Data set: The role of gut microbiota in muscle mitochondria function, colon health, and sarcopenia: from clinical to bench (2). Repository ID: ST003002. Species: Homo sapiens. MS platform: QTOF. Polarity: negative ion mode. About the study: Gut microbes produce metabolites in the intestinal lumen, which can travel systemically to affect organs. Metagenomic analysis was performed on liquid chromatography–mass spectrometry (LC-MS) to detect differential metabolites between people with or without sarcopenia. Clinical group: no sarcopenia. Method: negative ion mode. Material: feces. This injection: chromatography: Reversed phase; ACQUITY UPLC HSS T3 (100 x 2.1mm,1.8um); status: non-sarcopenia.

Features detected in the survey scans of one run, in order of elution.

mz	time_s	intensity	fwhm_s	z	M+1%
253.216	649	9.6e2	5	-	-
483.240	649	3.6e2	4	-	-
114.990	650	3.6e2	12	-	-
138.890	650	2.7e2	3	-	-
311.168	651	8.6e2	11	-	-
786.839	652	3.4e2	9	-	-
159.919	652	2.9e2	3	-	-
255.790	654	3.9e2	9	-	-
195.811	659	3.6e2	8	-	-
481.297	660	9.9e2	25	1	39
199.850	662	5.9e2	50	-	-
101.925	662	4.8e2	7	-	-
1035.895	662	3.3e2	3	-	-
529.118	663	8.1e2	2	-	-
367.242	663	5.4e2	2	-	-
379.157	663	1.1e3	2	-	-
365.245	663	1.1e3	3	-	-
156.944	663	7.5e2	8	-	-
258.864	663	7.1e2	8	-	-
429.194	663	7.0e2	2	-	-
159.919	664	5.0e2	19	-	-
84.939	664	5.2e2	10	-	-
162.914	665	7.6e2	23	-	-
113.926	666	5.0e2	32	-	-
241.216	666	9.8e2	3	-	-
253.794	666	3.1e2	4	-	-
499.915	668	6.7e2	54	-	-
786.838	668	2.6e2	8	-	-
155.865	669	3.6e2	3	-	-
60.988	670	5.5e2	134	-	-
114.989	670	3.8e2	19	-	-
316.778	670	2.5e2	3	-	-
161.882	673	3.4e2	3	-	-
249.963	674	5.2e2	77	-	-
253.793	674	4.5e2	3	-	-
325.183	677	8.6e2	23	-	-
795.152	677	4.2e2	2	-	-
799.146	678	2.9e2	2	-	-
650.865	678	6.1e2	86	-	-
797.148	678	5.2e2	3	-	-
146.966	678	3.1e2	6	-	-
311.294	681	3.2e2	5	-	-
204.970	682	5.5e2	141	-	-
469.911	682	2.9e2	8	-	-
174.967	683	3.9e2	31	-	-
339.199	684	4.0e2	12	-	-
190.944	686	2.9e2	6	-	-
197.807	687	3.1e2	3	-	-
146.966	687	2.9e2	6	-	-
465.302	688	2.3e2	5	-	-
634.888	691	6.3e2	95	-	-
138.890	692	3.2e2	8	-	-
159.918	693	4.0e2	4	-	-
355.156	693	5.0e2	2	-	-
97.931	693	3.6e2	9	-	-
113.926	693	3.0e2	5	-	-
255.232	694	1.4e3	6	-	-
514.891	695	1.0e3	177	-	-
786.839	695	3.6e2	27	-	-
770.861	696	4.7e2	174	-	-
1036.991	697	6.4e2	217	-	-
248.903	698	4.5e2	4	-	-
174.967	698	3.6e2	26	-	-
500.912	699	4.7e2	96	-	-
114.990	699	3.8e2	21	-	-
983.990	699	2.8e2	3	-	-
236.816	700	2.8e2	4	-	-
138.890	701	3.7e2	6	-	-
162.913	701	3.2e2	8	-	-
110.984	701	9.1e2	157	-	-
612.893	702	4.1e2	103	-	-
113.989	702	1.6e3	143	-	-
216.853	702	8.9e2	4	-	-
629.312	703	6.7e2	2	-	-
160.938	703	6.1e2	9	-	-
340.867	703	4.5e2	4	-	-
243.916	703	3.4e2	3	-	-
159.921	703	3.4e2	4	-	-
268.953	705	1.0e3	159	-	-
146.966	705	3.0e2	4	-	-
84.938	705	4.1e2	12	-	-
469.911	706	3.1e2	9	-	-
363.941	708	8.7e2	136	-	-
284.931	709	6.5e2	92	-	-
393.892	710	1.3e3	164	-	-
786.839	710	3.0e2	19	-	-
226.977	711	8.6e2	80	-	-
983.988	711	2.9e2	5	-	-
190.944	711	2.8e2	8	-	-
114.989	715	3.9e2	13	-	-
520.908	718	9.4e2	161	-	-
269.248	718	1.3e3	6	-	-
364.938	719	6.9e2	132	-	-
212.910	723	4.2e2	2	-	-
201.906	724	1.0e3	2	-	-
103.977	724	9.4e2	3	-	-
156.944	724	8.9e2	3	-	-
197.962	724	8.6e2	2	-	-
97.931	724	6.5e2	3	-	-
485.280	724	6.4e2	2	-	-
84.939	724	4.8e2	2	-	-
79.958	724	4.7e2	6	-	-
211.000	724	3.6e2	2	-	-
198.931	725	4.9e2	2	-	-
455.351	725	4.8e2	4	-	-
433.253	726	9.8e2	2	-	-
445.254	726	9.1e2	2	-	-
467.276	726	8.7e2	5	-	-
515.255	726	5.8e2	2	-	-
431.352	726	5.6e2	6	-	-
181.072	726	4.7e2	13	-	-
509.286	726	3.3e2	2	-	-
101.002	726	1.2e3	3	-	-
493.292	726	9.6e2	5	-	-
255.232	726	5.5e2	5	-	-
276.991	726	3.4e2	2	-	-
381.008	727	1.3e3	2	-	-
86.929	727	6.5e2	2	-	-
441.016	728	1.4e3	3	-	-
201.957	728	7.5e2	3	-	-
538.995	728	5.2e2	7	-	-
254.997	728	4.6e2	2	-	-
501.025	729	1.3e3	2	-	-
157.035	729	1.0e3	3	-	-
346.011	729	8.6e2	2	-	-
397.008	729	7.2e2	2	-	-
599.005	729	7.2e2	3	-	-
756.994	729	5.6e2	2	-	-
427.236	729	5.6e2	5	-	-
202.985	729	3.4e2	3	-	-
618.974	729	3.2e2	4	-	-
151.061	729	3.2e2	2	-	-
674.990	729	1.0e3	2	-	-
174.993	729	8.8e2	9	-	-
129.024	729	4.5e2	7	-	-
774.968	729	3.7e2	2	-	-
536.972	730	1.2e3	3	-	-
156.982	730	1.1e3	5	-	-
772.970	730	1.1e3	3	-	-
790.943	730	5.8e2	4	-	-
694.959	730	5.4e2	2	-	-
554.945	730	5.0e2	4	-	-
792.941	730	4.5e2	2	-	-
352.942	730	4.4e2	8	-	-
396.958	730	4.2e2	5	-	-
696.982	730	3.6e2	4	-	-
848.957	730	1.0e3	2	-	-
708.940	730	1.0e3	3	-	-
175.963	730	7.2e2	7	-	-
710.937	730	5.8e2	3	-	-
866.929	730	4.6e2	2	-	-
634.952	730	4.4e2	4	-	-
350.946	730	4.3e2	11	-	-
649.201	730	3.2e2	2	-	-
728.908	730	3.0e2	2	-	-
212.927	731	9.3e2	9	-	-
632.955	731	8.8e2	5	-	-
377.966	731	7.6e2	10	-	-
368.922	731	7.5e2	6	-	-
414.928	731	6.8e2	3	-	-
370.919	731	6.5e2	6	-	-
568.925	731	6.2e2	3	-	-
131.973	731	6.1e2	8	-	-
457.997	731	4.4e2	6	-	-
240.967	731	4.4e2	3	-	-
652.925	731	3.4e2	2	-	-
87.983	731	3.2e2	2	-	-
334.975	731	7.1e2	8	-	-
238.969	731	6.6e2	5	-	-
386.892	731	4.8e2	5	-	-
650.929	731	4.3e2	4	-	-
476.962	731	4.1e2	5	-	-
210.931	732	1.3e3	10	-	-
474.967	732	1.0e3	7	-	-
388.887	732	5.8e2	6	-	-
413.912	732	5.3e2	6	-	-
428.963	732	3.9e2	6	-	-
316.977	732	4.5e2	9	-	-
394.280	732	3.5e2	5	-	-
177.957	733	4.7e2	5	-	-
237.950	733	1.1e3	8	-	-
270.974	733	8.9e2	13	-	-
231.978	733	4.6e2	8	-	-
300.008	733	2.6e2	3	-	-
361.988	734	6.6e2	9	-	-
176.985	734	6.3e2	14	-	-
381.958	734	5.0e2	8	-	-
101.002	734	4.4e2	8	-	-
415.906	734	4.1e2	6	-	-
346.010	734	3.8e2	6	-	-
107.928	734	2.8e2	4	-	-
203.999	734	8.9e2	6	-	-
379.961	734	8.8e2	9	-	-
372.886	734	4.8e2	9	-	-
237.972	734	4.3e2	3	-	-
467.277	734	3.1e2	9	-	-
212.902	735	5.1e2	9	-	-
370.890	735	4.7e2	7	-	-
274.917	735	5.3e2	13	-	-
190.979	735	5.0e2	6	-	-
